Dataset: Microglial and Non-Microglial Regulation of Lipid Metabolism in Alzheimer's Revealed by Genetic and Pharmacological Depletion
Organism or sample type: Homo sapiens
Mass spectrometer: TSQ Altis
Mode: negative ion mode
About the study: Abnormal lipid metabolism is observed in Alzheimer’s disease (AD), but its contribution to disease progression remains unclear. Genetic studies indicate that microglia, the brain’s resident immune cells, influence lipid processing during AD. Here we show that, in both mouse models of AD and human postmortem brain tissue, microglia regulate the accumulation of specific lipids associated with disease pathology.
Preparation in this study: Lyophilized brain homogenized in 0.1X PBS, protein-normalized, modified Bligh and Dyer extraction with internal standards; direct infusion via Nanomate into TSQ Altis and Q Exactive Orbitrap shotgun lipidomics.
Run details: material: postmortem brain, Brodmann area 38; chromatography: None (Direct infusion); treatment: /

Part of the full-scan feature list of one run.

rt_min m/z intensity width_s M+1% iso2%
0.60 979.4 5.0e4 36 - -
0.60 985.2 3.5e4 10 - -
0.60 984.1 2.7e4 9 - -
0.61 725.7 1.6e5 15 - -
0.61 730.9 9.0e4 9 - -
0.61 606.1 7.0e4 18 - -
0.61 626.0 6.6e4 30 - -
0.61 913.6 5.6e4 24 - -
0.61 953.7 3.3e4 18 - -
0.63 824.6 1.9e5 49 - -
0.63 723.5 1.5e5 39 - -
0.63 888.6 1.4e5 48 - -
0.63 783.6 1.2e5 26 - -
0.63 865.6 9.9e4 30 - -
0.63 650.2 8.5e4 15 - -
0.63 637.0 8.1e4 18 - -
0.63 631.5 7.8e4 6 - -
0.63 618.5 7.4e4 7 - -
0.63 628.0 7.3e4 12 - -
0.63 653.0 6.9e4 11 - -
0.63 624.1 6.6e4 24 - -
0.63 697.5 6.6e4 22 - -
0.63 616.4 6.5e4 14 - -
0.63 994.5 4.9e4 8 - -
0.63 973.9 4.8e4 6 - -
0.63 950.4 4.2e4 11 - -
0.64 794.6 1.4e6 46 57 -
0.64 808.6 2.0e5 47 - -
0.64 862.9 1.2e5 9 - -
0.64 799.5 1.2e5 9 - -
0.64 732.3 7.5e4 12 - -
0.64 967.8 6.3e4 10 - -
0.64 917.2 6.1e4 17 - -
0.64 672.9 5.9e4 10 - -
0.64 947.3 4.7e4 6 - -
0.64 954.5 3.9e4 5 - -
0.64 991.6 3.8e4 8 - -
0.65 739.5 1.5e5 39 - -
0.65 784.1 1.2e5 25 - -
0.65 675.3 1.0e5 22 - -
0.65 869.5 7.8e4 50 - -
0.65 647.8 6.7e4 11 - -
0.65 624.7 6.3e4 9 - -
0.65 813.2 5.9e4 10 - -
0.65 927.6 5.9e4 9 - -
0.65 934.2 5.5e4 9 - -
0.65 829.8 4.8e4 6 - -
0.65 941.7 4.5e4 8 - -
0.67 737.8 1.5e5 12 - -
0.67 691.4 6.4e4 10 - -
0.67 986.7 6.2e4 13 - -
0.67 958.6 4.9e4 8 - -
0.68 779.6 4.0e5 46 - -
0.68 810.6 2.1e5 47 - -
0.68 787.1 8.5e4 14 - -
0.68 664.0 8.4e4 41 - -
0.68 906.4 7.6e4 18 - -
0.68 697.8 6.9e4 20 - -
0.68 855.7 5.8e4 9 - -
0.68 873.6 5.2e4 21 - -
0.68 997.5 4.7e4 24 - -
0.68 982.5 4.5e4 26 - -
0.68 979.6 4.4e4 25 - -
0.68 994.0 3.8e4 20 - -
0.68 977.0 3.2e4 6 - -
0.69 720.5 1.6e5 47 55 -
0.69 782.5 1.4e5 27 - -
0.69 658.4 1.3e5 38 - -
0.69 866.0 8.8e4 3 - -
0.69 732.7 8.2e4 16 - -
0.69 703.1 7.9e4 7 - -
0.69 864.3 7.6e4 10 - -
0.69 861.0 7.6e4 12 - -
0.69 702.1 7.4e4 5 - -
0.69 926.6 6.0e4 7 - -
0.69 916.3 5.5e4 7 - -
0.69 984.6 5.4e4 3 82 -
0.69 874.5 4.7e4 5 - -
0.71 837.6 2.2e5 47 - -
0.71 755.6 1.1e5 22 - -
0.71 736.9 9.9e4 6 - -
0.71 854.1 8.9e4 5 - -
0.71 674.0 8.1e4 9 - -
0.71 641.4 7.0e4 9 - -
0.71 995.5 6.8e4 10 - -
0.71 932.6 6.8e4 14 - -
0.71 891.1 6.8e4 15 - -
0.71 924.8 6.3e4 15 57 -
0.71 954.1 5.3e4 5 72 -
0.71 967.4 5.2e4 3 - -
0.71 990.5 4.1e4 22 - -
0.71 939.1 2.8e4 5 - -
0.72 821.6 4.2e5 47 - -
0.72 822.6 4.0e5 47 - -
0.72 820.6 2.5e5 22 - -
0.72 844.6 2.3e5 47 56 -
0.72 818.6 2.0e5 46 - -
0.72 812.6 1.5e5 47 - -
0.72 682.6 1.3e5 42 - -
0.72 784.5 1.3e5 16 - -
0.72 619.7 1.1e5 27 - -
0.72 847.6 9.2e4 22 - -
0.72 614.1 8.1e4 6 - -
0.72 978.8 5.1e4 14 76 -
0.72 918.9 5.0e4 8 - -
0.72 960.8 4.7e4 22 - -
0.72 946.5 4.0e4 7 - -
0.73 885.6 9.3e5 46 53 -
0.73 748.6 5.8e5 46 - -
0.73 744.6 3.7e5 47 - -
0.73 753.6 2.0e5 33 - -
0.73 737.4 1.5e5 35 - -
0.73 702.5 1.3e5 47 - -
0.73 622.3 9.3e4 18 - -
0.73 695.4 8.3e4 22 - -
0.73 871.6 7.9e4 12 - -
0.73 673.2 7.8e4 6 - -
0.73 861.6 7.5e4 19 - -
0.73 705.2 7.4e4 20 - -
0.73 877.2 6.7e4 9 - -
0.73 690.7 6.4e4 3 - -
0.73 733.1 6.1e4 6 - -
0.73 878.7 4.9e4 10 - -
0.73 998.5 4.1e4 20 - -
0.73 988.8 4.1e4 6 - -
0.75 838.6 3.0e5 47 - -
0.75 700.5 2.3e5 28 - -
0.75 773.6 1.9e5 46 - -
0.75 782.8 1.2e5 5 - -
0.75 605.0 8.0e4 14 - -
0.75 831.1 7.6e4 3 - -
0.75 677.5 7.6e4 8 - -
0.75 633.7 5.3e4 7 - -
0.75 940.2 5.0e4 26 - -
0.75 980.6 4.8e4 14 - -
0.75 981.3 4.8e4 8 - -
0.75 977.6 4.7e4 21 - -
0.75 653.7 4.5e4 6 - -
0.75 991.3 4.5e4 8 - -
0.75 921.0 3.6e4 15 - -
0.76 857.6 1.2e5 42 - -
0.76 682.2 1.2e5 25 - -
0.76 736.5 1.2e5 47 - -
0.76 862.6 1.2e5 39 - -
0.76 681.0 1.1e5 12 - -
0.76 760.9 1.1e5 16 - -
0.76 719.5 9.0e4 36 - -
0.76 638.5 8.3e4 10 - -
0.76 640.2 7.2e4 18 - -
0.76 875.6 5.8e4 31 - -
0.76 644.7 5.8e4 7 - -
0.76 645.7 5.8e4 22 - -
0.76 975.4 5.7e4 4 - -
0.76 971.9 5.3e4 11 90 -
0.76 942.2 4.2e4 7 - -
0.78 842.6 1.8e5 46 - -
0.78 698.5 9.4e4 25 - -
0.78 649.1 8.6e4 21 - -
0.78 667.2 7.8e4 18 - -
0.78 707.2 7.4e4 6 - -
0.78 741.8 6.3e4 10 - -
0.78 966.8 5.2e4 13 - -
0.78 955.5 4.5e4 18 - -
0.78 927.1 4.1e4 5 - -
0.79 823.6 1.9e5 47 - -
0.79 848.6 1.7e5 49 - -
0.79 741.2 1.1e5 11 - -
0.79 831.7 9.4e4 7 - -
0.79 892.6 8.6e4 29 - -
0.79 621.3 8.5e4 6 - -
0.79 660.4 7.9e4 54 - -
0.79 919.7 5.7e4 10 - -
0.79 946.9 5.2e4 26 - -
0.79 956.9 4.7e4 15 - -
0.79 940.7 4.1e4 14 - -
0.80 791.6 1.3e6 46 - -
0.80 793.6 3.2e5 46 - -
0.80 696.4 8.5e4 11 - -
0.80 611.0 7.4e4 7 - -
0.80 632.0 7.3e4 26 - -
0.80 856.4 6.8e4 7 - -
0.80 949.6 6.8e4 24 79 -
0.80 907.7 6.7e4 26 - -
0.80 869.2 6.7e4 10 - -
0.80 892.9 6.6e4 12 - -
0.80 873.4 6.4e4 6 - -
0.80 905.5 5.8e4 28 - -
0.80 898.8 5.6e4 12 91 -
0.80 647.7 5.4e4 7 - -
0.80 992.6 5.1e4 46 - -
0.80 938.5 4.8e4 13 - -
0.80 935.8 4.5e4 13 - -
0.80 968.3 3.7e4 14 - -
0.82 766.6 1.8e6 47 - -
0.82 774.6 1.4e6 46 - -
0.82 762.5 5.3e5 46 52 -
0.82 777.6 2.6e5 46 - -
0.82 765.6 2.5e5 46 - -
0.82 724.1 1.3e5 5 - -
0.82 800.5 1.0e5 34 - -
